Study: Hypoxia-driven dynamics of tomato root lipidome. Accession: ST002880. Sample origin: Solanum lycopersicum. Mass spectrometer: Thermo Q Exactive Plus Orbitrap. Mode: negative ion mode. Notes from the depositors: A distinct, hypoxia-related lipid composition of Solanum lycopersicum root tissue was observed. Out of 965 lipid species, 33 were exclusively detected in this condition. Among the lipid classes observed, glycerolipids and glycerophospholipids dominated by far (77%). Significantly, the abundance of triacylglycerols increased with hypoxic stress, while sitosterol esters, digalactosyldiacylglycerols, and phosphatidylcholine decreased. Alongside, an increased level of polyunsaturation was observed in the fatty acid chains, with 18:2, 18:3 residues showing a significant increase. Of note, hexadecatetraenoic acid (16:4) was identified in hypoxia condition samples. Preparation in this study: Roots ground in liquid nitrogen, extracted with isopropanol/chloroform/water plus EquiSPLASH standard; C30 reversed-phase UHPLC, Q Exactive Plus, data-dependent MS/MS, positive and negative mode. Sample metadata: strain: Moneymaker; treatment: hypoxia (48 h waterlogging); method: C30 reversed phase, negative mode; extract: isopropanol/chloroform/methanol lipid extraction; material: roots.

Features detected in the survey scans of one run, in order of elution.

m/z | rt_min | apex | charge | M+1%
144.9178 | 5.72 | 9.2e4 | - | -
144.9797 | 5.72 | 9.2e4 | - | -
112.9459 | 5.80 | 1.2e5 | - | -
193.9306 | 5.80 | 9.6e4 | - | -
615.3149 | 5.80 | 9.4e4 | 1 | 40
408.3350 | 5.80 | 8.5e4 | - | -
661.3052 | 5.80 | 6.5e4 | 1 | 62
371.2241 | 5.80 | 5.3e4 | - | -
341.2697 | 5.82 | 2.3e5 | 1 | 23
115.9605 | 5.82 | 1.4e5 | - | -
112.9977 | 5.82 | 7.5e4 | - | -
100.9245 | 5.87 | 4.8e5 | - | -
112.9883 | 5.87 | 1.2e5 | - | -
144.9281 | 5.87 | 1.1e5 | - | -
116.9312 | 5.87 | 7.6e4 | - | -
132.9272 | 5.89 | 5.2e4 | - | -
299.2592 | 5.94 | 1.1e5 | - | -
116.9237 | 5.94 | 9.5e4 | - | -
116.9320 | 5.94 | 8.1e4 | - | -
576.9894 | 5.97 | 5.8e4 | - | -
432.1606 | 5.99 | 7.6e4 | 1 | 35
457.3173 | 5.99 | 7.3e4 | - | -
261.9141 | 6.02 | 1.1e5 | - | -
303.2329 | 6.02 | 1.1e5 | - | -
383.2592 | 6.02 | 1.0e5 | - | -
349.2384 | 6.02 | 9.4e4 | - | -
193.9314 | 6.02 | 7.4e4 | - | -
407.1685 | 6.02 | 5.7e4 | - | -
280.8983 | 6.02 | 5.1e4 | - | -
551.1987 | 6.02 | 5.0e4 | - | -
115.8783 | 6.05 | 1.2e5 | - | -
127.0388 | 6.05 | 9.9e4 | - | -
112.9974 | 6.05 | 5.4e4 | - | -
112.9800 | 6.07 | 1.2e5 | - | -
144.9161 | 6.07 | 9.3e4 | - | -
562.1329 | 6.07 | 8.9e4 | - | -
248.9602 | 6.07 | 8.2e4 | - | -
597.1887 | 6.07 | 7.2e4 | - | -
451.1634 | 6.07 | 6.2e4 | 1 | 42
294.9503 | 6.07 | 5.0e4 | - | -
176.9123 | 6.13 | 8.0e4 | - | -
307.9043 | 6.13 | 5.7e4 | - | -
629.1265 | 6.15 | 5.5e4 | - | -
132.9273 | 6.15 | 5.2e4 | - | -
115.9607 | 6.18 | 1.1e5 | - | -
158.9678 | 6.21 | 1.2e5 | - | -
116.9236 | 6.21 | 1.0e5 | - | -
112.9460 | 6.21 | 9.4e4 | - | -
158.9107 | 6.21 | 8.4e4 | - | -
537.3068 | 6.21 | 8.2e4 | - | -
159.0407 | 6.21 | 8.2e4 | - | -
144.9799 | 6.21 | 7.0e4 | - | -
116.9688 | 6.21 | 6.1e4 | - | -
471.3326 | 6.21 | 5.9e4 | - | -
100.9245 | 6.23 | 4.5e5 | - | -
115.9151 | 6.23 | 1.4e5 | - | -
552.3308 | 6.23 | 6.1e4 | - | -
130.9277 | 6.26 | 3.8e5 | - | -
144.9162 | 6.26 | 1.0e5 | - | -
115.8794 | 6.28 | 1.4e5 | - | -
144.8654 | 6.28 | 9.6e4 | - | -
144.9283 | 6.32 | 9.4e4 | - | -
762.4353 | 6.32 | 8.8e4 | 1 | 48
112.9883 | 6.34 | 1.1e5 | - | -
116.9312 | 6.34 | 6.9e4 | - | -
115.9153 | 6.39 | 1.8e5 | - | -
213.9101 | 6.44 | 2.1e5 | - | -
116.9237 | 6.44 | 9.0e4 | - | -
293.8698 | 6.44 | 8.5e4 | - | -
257.9085 | 6.46 | 1.8e5 | - | -
244.8485 | 6.46 | 1.1e5 | - | -
418.8762 | 6.46 | 1.1e5 | 1 | 32
116.9312 | 6.46 | 7.4e4 | - | -
201.8488 | 6.46 | 5.6e4 | - | -
213.9180 | 6.48 | 9.0e4 | - | -
112.9795 | 6.48 | 8.5e4 | - | -
299.2592 | 6.48 | 6.8e4 | - | -
112.9976 | 6.48 | 5.7e4 | - | -
173.9253 | 6.51 | 2.8e5 | - | -
144.9791 | 6.51 | 9.3e4 | - | -
163.8963 | 6.51 | 8.9e4 | - | -
100.9245 | 6.53 | 4.8e5 | - | -
335.9123 | 6.53 | 5.8e4 | - | -
111.0074 | 6.58 | 5.1e4 | - | -
158.9674 | 6.61 | 1.8e5 | - | -
674.3827 | 6.61 | 7.6e4 | 1 | 35
114.9885 | 6.63 | 1.4e5 | - | -
144.9586 | 6.63 | 1.3e5 | - | -
193.0376 | 6.63 | 9.8e4 | - | -
224.8799 | 6.63 | 7.9e4 | - | -
468.1432 | 6.63 | 5.6e4 | - | -
202.9390 | 6.63 | 5.0e4 | - | -
112.9448 | 6.66 | 1.4e5 | - | -
157.9833 | 6.66 | 6.6e4 | - | -
437.2057 | 6.66 | 6.4e4 | - | -
159.0388 | 6.69 | 1.7e5 | 1 | 15
384.1610 | 6.69 | 8.5e4 | - | -
501.3139 | 6.71 | 2.8e5 | 1 | 38
112.9881 | 6.71 | 1.4e5 | - | -
160.9782 | 6.74 | 3.3e5 | 1 | 9
